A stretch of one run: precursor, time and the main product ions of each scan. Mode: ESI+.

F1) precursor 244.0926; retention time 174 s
strong (>30%): 244.094
medium (5-30%): 86.998 139.072 141.020 141.048 145.079 147.114 150.120 154.065 164.111 170.074 172.087 174.106 180.985 186.059 188.037 198.065 200.045 204.142 216.073 224.106 242.114

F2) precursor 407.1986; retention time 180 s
strong (>30%): 98.976 105.077 133.098 135.013 143.074 161.153 165.050 181.052 199.058 213.114 234.181 235.194 283.147 285.090 295.904 300.268 345.191 348.661 363.185 372.234 385.089 405.189

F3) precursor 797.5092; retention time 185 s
strong (>30%): 410.250
medium (5-30%): 199.058 234.182 411.253 412.254

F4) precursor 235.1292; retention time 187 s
strong (>30%): 235.131
medium (5-30%): 82.990 104.039 111.951 128.058 129.075 134.075 142.864 145.097 161.133 162.097 169.050 178.088 195.146 204.074 205.047 212.205 219.059 220.963 233.115 233.166 233.209

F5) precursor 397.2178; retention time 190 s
strong (>30%): 397.220
medium (5-30%): 108.091 234.183 394.259 395.238 395.282
weak (<5%): 148.091 158.153 171.049 190.967 220.165 263.111 276.105 279.079 281.101 301.698 319.058 333.201 358.169 359.223 378.236 379.217

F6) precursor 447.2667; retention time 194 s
strong (>30%): 235.130
medium (5-30%): 236.136 237.146 445.239
weak (<5%): 212.198 238.143

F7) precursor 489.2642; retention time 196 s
strong (>30%): 489.265
medium (5-30%): 147.000 192.068 203.025 204.121 235.132 241.148 279.108 292.251 296.157 307.135 315.141 324.164 329.154 338.939 363.135 367.387 373.183 380.955 391.233 438.017 486.182

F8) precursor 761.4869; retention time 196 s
strong (>30%): 392.240 393.244
medium (5-30%): 156.141 200.064 207.029 252.115 313.827 324.179 379.234 386.354 391.213 394.252 396.234 397.140 410.251 411.255 499.246 523.587 641.257 653.182 671.061 708.767

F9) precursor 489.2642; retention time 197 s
strong (>30%): 489.266
medium (5-30%): 137.030 172.083 183.102 201.992 273.086 273.129 283.954 285.187 295.072 315.144 327.650 329.157 331.904 339.204 366.873 373.182 384.202 410.248 425.174 453.168 487.212

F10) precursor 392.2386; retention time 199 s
strong (>30%): 392.240
medium (5-30%): 234.180
weak (<5%): 119.087 149.023 151.074 155.029 157.108 163.033 173.127 181.045 183.063 192.000 212.201 213.203 250.183 252.200 265.051 286.893 356.051 375.226 389.204 390.201

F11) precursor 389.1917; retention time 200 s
strong (>30%): 212.200 387.198 389.195
medium (5-30%): 101.010 128.107 142.123 156.137 157.140 164.079 172.099 181.158 190.105 213.206 234.189 250.175 311.160 350.197 352.249 353.250 357.238 370.252 371.258

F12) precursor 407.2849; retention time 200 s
strong (>30%): 98.035 103.072 196.094 212.200 225.128 227.160 231.119 233.102 234.181 248.140 250.027 256.081 271.126 272.784 278.175 283.165 318.709 326.168 326.247 367.094 392.236 405.249

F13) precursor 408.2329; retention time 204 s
strong (>30%): 349.253 408.232
medium (5-30%): 121.065 152.050 186.118 189.139 199.052 203.834 209.105 212.200 234.184 250.176 312.675 320.217 325.151 331.150 335.198 348.248 357.186 364.239 381.251 392.242

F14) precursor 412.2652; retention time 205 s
strong (>30%): 234.182 320.220 412.266
medium (5-30%): 235.187 250.177 321.221 348.253 349.259 381.247 410.249
weak (<5%): 108.045 122.058 164.105 251.179 306.205 307.208 322.223 350.260 364.245 378.264 382.253 394.257

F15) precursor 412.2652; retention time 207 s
strong (>30%): 320.219 412.266
medium (5-30%): 164.105 234.182 235.182 250.175 321.219 349.257 381.247 410.251
weak (<5%): 133.103 184.134 212.204 307.211 339.197 350.266 364.247 375.212 378.266 392.241 394.257 409.271

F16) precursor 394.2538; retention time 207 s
strong (>30%): 392.238 394.255
medium (5-30%): 153.043 181.047 183.061 203.108 212.197 213.201 229.062 234.182 251.041 252.187 268.079 268.203 298.184 316.013 322.196 330.237 354.429 358.201 375.213 391.211

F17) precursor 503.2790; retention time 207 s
strong (>30%): 503.280
medium (5-30%): 183.096 196.103 199.108 202.085 213.049 241.142 329.158 342.135 343.175 350.226 361.225 370.249 372.244 382.214 383.203 387.188 388.198 407.207 438.258 441.790 444.464

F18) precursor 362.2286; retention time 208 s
strong (>30%): 362.230
medium (5-30%): 212.203 360.241
weak (<5%): 68.070 141.062 165.052 170.084 172.136 177.101 198.188 213.207 220.164 234.185 247.128 261.148 278.261 278.929 291.085 312.035 347.192 360.214 360.231

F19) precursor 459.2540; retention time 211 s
strong (>30%): 459.256
medium (5-30%): 285.128 349.258 381.249 392.232
weak (<5%): 134.099 199.097 212.205 234.183 275.172 278.089 320.216 321.223 336.329 343.174 344.182 350.264 364.194 382.250 394.251 410.286 456.298

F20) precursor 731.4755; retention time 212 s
strong (>30%): 392.241
medium (5-30%): 362.230 363.234 393.244 394.252
weak (<5%): 234.177

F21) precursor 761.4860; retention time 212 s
strong (>30%): 392.240
medium (5-30%): 393.244 394.249
weak (<5%): 761.488

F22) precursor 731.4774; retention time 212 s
strong (>30%): 392.241
medium (5-30%): 362.230 363.232 393.243

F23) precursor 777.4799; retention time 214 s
strong (>30%): 392.238
medium (5-30%): 374.233 393.240 394.259 395.258 408.236 412.269
weak (<5%): 167.075 184.114 205.066 212.202 357.196 392.130 408.274 548.697

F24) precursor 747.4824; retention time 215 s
strong (>30%): 392.239
medium (5-30%): 234.178 320.218 362.235 374.231 375.212 376.231 377.223 378.221 378.258 379.261 382.246 393.242 394.251 506.396
weak (<5%): 380.278

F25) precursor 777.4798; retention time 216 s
strong (>30%): 392.240 393.244
medium (5-30%): 134.998 201.096 205.081 219.106 234.179 330.166 334.204 362.222 378.259 394.254 395.273 407.235 407.344 409.236 412.207 431.005 437.268 438.325 440.190 617.153

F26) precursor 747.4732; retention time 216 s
strong (>30%): 392.240
medium (5-30%): 212.201 234.178 362.231 374.222 375.214 377.245 378.226 378.259 379.234 380.273 393.241 394.252 410.217 466.978 659.280
weak (<5%): 136.832 247.134 395.259 443.051 508.755 747.464

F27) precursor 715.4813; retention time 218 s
strong (>30%): 362.230 376.246
medium (5-30%): 363.233 377.249 378.250
weak (<5%): 234.183

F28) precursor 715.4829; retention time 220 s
strong (>30%): 362.230 376.246
medium (5-30%): 234.184 363.234 377.250 378.250

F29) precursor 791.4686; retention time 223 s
strong (>30%): 376.243 392.210 410.221 745.466 746.471
medium (5-30%): 318.174 336.183 337.188 354.193 377.251 393.214 394.217 411.222 438.220 438.282 439.216 439.285 690.444 747.470
weak (<5%): 434.283 440.222 440.280

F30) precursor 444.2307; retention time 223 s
strong (>30%): 376.245 377.250
medium (5-30%): 104.925 157.098 161.046 165.053 172.133 174.094 181.021 201.237 202.172 212.200 219.055 247.127 340.172 371.277 389.738 404.937 409.491 412.130 413.185 418.323

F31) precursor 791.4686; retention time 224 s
strong (>30%): 376.245 392.210 410.221 438.282 745.467 746.471
medium (5-30%): 318.173 319.176 336.185 354.195 377.246 378.257 393.213 411.224 438.220 439.219 439.288 440.209 689.437 747.473
weak (<5%): 234.183 362.233

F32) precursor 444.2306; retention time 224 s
strong (>30%): 376.244 377.246
medium (5-30%): 137.130 157.135 165.046 173.093 189.090 193.077 204.053 212.197 219.999 234.176 265.096 308.211 340.172 347.194 376.446 378.251 401.161 420.210 441.030 442.215

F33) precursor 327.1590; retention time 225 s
strong (>30%): 327.161
medium (5-30%): 109.026 110.091 133.100 142.123 144.087 149.058 150.950 169.096 176.834 181.161 184.117 198.185 201.020 247.123 248.165 288.149 290.183 297.147 298.151 299.145 325.234

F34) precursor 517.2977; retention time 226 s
strong (>30%): 438.218 517.294
medium (5-30%): 127.113 164.107 234.179 285.138 306.172 318.177 319.176 320.215 324.194 336.187 343.171 351.185 354.194 380.276 381.248 383.442 435.268 439.215 440.214 456.227

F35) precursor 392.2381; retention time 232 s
strong (>30%): 392.241
medium (5-30%): 200.115 212.200 233.118 275.159 318.174 336.185 347.173 355.724 389.225 390.218
weak (<5%): 88.122 149.097 156.104 163.147 164.084 213.097 256.135 272.212 318.940 330.235 375.224

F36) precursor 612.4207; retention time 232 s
strong (>30%): 326.196
medium (5-30%): 171.102 197.178 199.101 249.166 285.116 287.233 327.196 342.065 366.202 376.242 377.251 407.818 414.040 438.264 448.696 455.259 565.053 592.353 595.715 597.302 598.297

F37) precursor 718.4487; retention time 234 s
strong (>30%): 376.245
medium (5-30%): 234.182 362.231 363.231 364.246 365.250 368.192 377.248
weak (<5%): 365.199 367.259 378.260

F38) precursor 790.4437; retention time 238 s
strong (>30%): 376.245 437.194 438.196
medium (5-30%): 122.068 156.090 207.062 234.184 273.140 334.911 363.215 375.915 376.949 377.248 378.255 421.289 428.218 438.282 439.201 575.287 643.574 721.421 747.849

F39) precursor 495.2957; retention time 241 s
strong (>30%): 235.101 267.126 285.137 495.298
medium (5-30%): 219.068 236.103 253.064 253.111 254.120 255.085 271.123 273.135 286.136 287.141 335.172 359.182 369.719 380.229 381.239 418.173 421.035 467.314

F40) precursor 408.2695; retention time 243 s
strong (>30%): 408.271
medium (5-30%): 155.084 159.015 159.120 162.016 165.129 181.089 182.165 184.055 212.200 224.913 235.158 236.105 245.279 273.146 297.038 313.119 353.917 363.238 394.338 406.164 406.224

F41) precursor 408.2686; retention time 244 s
strong (>30%): 408.272
medium (5-30%): 96.086 167.025 169.050 203.080 214.185 235.091 250.970 263.185 267.143 269.127 273.149 285.153 295.952 300.703 331.198 346.868 362.226 376.243 377.258 386.476 405.230

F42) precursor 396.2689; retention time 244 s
strong (>30%): 396.270
medium (5-30%): 91.056 109.068 180.089 181.145 222.039 229.157 232.975 234.182 235.134 235.198 236.145 276.170 287.197 311.217 318.840 319.662 320.132 369.142 377.238 378.263 394.234

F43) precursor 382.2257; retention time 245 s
strong (>30%): 379.262 380.266
medium (5-30%): 143.086 181.162 203.111 212.201 213.088 218.194 235.180 235.200 236.084 241.163 254.174 259.120 273.154 285.197 349.196 363.272 364.217 378.263 380.188 382.229

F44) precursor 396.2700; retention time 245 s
strong (>30%): 396.273
medium (5-30%): 89.931 108.093 109.068 127.095 128.109 135.117 176.025 187.114 196.034 234.789 235.182 249.127 263.014 273.198 285.136 291.099 294.690 360.685 375.258 378.256 394.247

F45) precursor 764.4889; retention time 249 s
strong (>30%): 376.244 378.262 408.272
medium (5-30%): 154.886 158.970 234.187 313.141 379.210 379.269 380.210 408.226 408.325 409.162 409.277 410.279 634.336
weak (<5%): 233.039 286.142 362.207 377.252 413.206 430.465

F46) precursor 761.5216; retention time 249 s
strong (>30%): 408.274
medium (5-30%): 234.178 376.244 377.245 378.263 379.208 379.271 380.217 409.275
weak (<5%): 350.820 360.243 647.827

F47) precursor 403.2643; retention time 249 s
strong (>30%): 403.265
medium (5-30%): 401.228
weak (<5%): 113.095 144.089 179.072 204.147 205.167 212.203 229.144 272.126 273.899 293.113 299.131 304.108 318.364 324.114 325.090 335.118 338.680 394.254 395.385 400.460

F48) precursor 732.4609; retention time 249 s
strong (>30%): 376.245 378.260 379.209
medium (5-30%): 234.183 377.248 379.259 380.211

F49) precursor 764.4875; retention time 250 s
strong (>30%): 378.262 408.272 409.271
medium (5-30%): 151.028 319.185 324.136 327.121 353.000 376.245 379.209 379.265 380.211 404.693 408.164 413.199 447.145 508.006 517.779 761.524
weak (<5%): 165.070 367.188 761.945

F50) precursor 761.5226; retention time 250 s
strong (>30%): 378.261 408.272
medium (5-30%): 273.143 354.025 362.230 376.252 377.249 379.264 380.210 405.260 408.357 409.270 409.351 410.279 587.109
weak (<5%): 304.695 365.129 379.209 409.460 419.195 533.209 645.306

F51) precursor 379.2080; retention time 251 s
strong (>30%): 379.211
medium (5-30%): 376.248 377.249
weak (<5%): 167.070 234.184

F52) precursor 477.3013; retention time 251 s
strong (>30%): 379.208 477.301
medium (5-30%): 147.082 147.109 171.119 214.083 219.136 247.131 251.163 252.163 254.079 256.092 277.177 292.129 311.129 321.187 346.097 350.663 356.246 376.250 379.159 392.207

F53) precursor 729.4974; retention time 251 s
strong (>30%): 376.246 379.209
medium (5-30%): 377.248 378.259 380.211
weak (<5%): 379.267

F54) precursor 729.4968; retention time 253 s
strong (>30%): 376.246 379.211
medium (5-30%): 377.249 378.260 380.213
weak (<5%): 379.267

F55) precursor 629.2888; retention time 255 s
strong (>30%): 327.157 342.190 629.292
medium (5-30%): 100.114 142.124 146.120 213.131 215.090 276.122 287.239 292.242 292.878 328.162 331.194 342.073 343.191 353.169 376.252 401.192 430.923 510.459 550.034

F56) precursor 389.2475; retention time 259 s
strong (>30%): 389.252
medium (5-30%): 111.012 159.070 174.110 175.118 181.164 211.105 212.204 213.206 215.039 237.049 244.087 253.036 253.078 282.082 323.124 340.261 345.987 351.275 354.267 355.265 387.270

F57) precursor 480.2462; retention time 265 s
strong (>30%): 480.251
medium (5-30%): 444.272
weak (<5%): 122.974 149.105 151.074 161.133 165.096 171.030 177.093 194.116 195.102 234.113 287.717 315.809 323.123 373.072 400.875 428.366 439.035 445.276 459.068 477.293

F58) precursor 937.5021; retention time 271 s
strong (>30%): 480.248 482.248
medium (5-30%): 327.161 444.272 445.272 481.250 483.253
weak (<5%): 164.998 200.955 293.208 458.786 479.840 484.243 619.459 712.954 724.239 868.659

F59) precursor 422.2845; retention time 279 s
strong (>30%): 422.288
medium (5-30%): 376.243
weak (<5%): 145.102 149.019 183.057 223.170 224.197 231.858 234.175 251.083 256.231 259.135 287.835 293.123 309.908 311.157 334.171 345.868 377.243 384.475 389.034 420.277

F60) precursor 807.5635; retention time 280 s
strong (>30%): 422.288
medium (5-30%): 189.934 199.783 227.760 376.245 408.272 409.300 411.267 423.286 463.154 547.949 666.352
weak (<5%): 158.055 219.047 377.248 392.249 409.194 482.582 633.218 722.093 735.775 775.183

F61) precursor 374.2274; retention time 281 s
strong (>30%): 374.231
medium (5-30%): 95.051 161.009 181.089 218.915 234.180 264.880 282.347 293.025 318.379 330.240 335.144 339.214 342.195 346.153 355.064 359.227 372.227
weak (<5%): 148.122 231.134 290.981 315.148

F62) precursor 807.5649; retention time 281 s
strong (>30%): 422.288 423.291
medium (5-30%): 186.078 234.180 283.247 317.215 335.220 376.241 377.255 390.262 407.196 407.228 408.274 409.270 411.277 420.250 424.293 516.313 681.487 686.359 807.566
weak (<5%): 337.129

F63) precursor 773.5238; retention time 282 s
strong (>30%): 374.231 376.244 422.286 423.290
medium (5-30%): 253.109 271.136 332.255 375.230 377.251 378.257 379.233 379.306 408.257 408.406 409.289 424.296 466.218 480.303 514.808 565.030 627.437 673.793

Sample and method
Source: Cyanobacteria
Instrument: maXis
Preparation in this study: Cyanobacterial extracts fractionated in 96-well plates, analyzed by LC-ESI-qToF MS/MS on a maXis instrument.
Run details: method: LC-ESI-qToF MS/MS, maXis
Data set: Cyanobacteria
Repository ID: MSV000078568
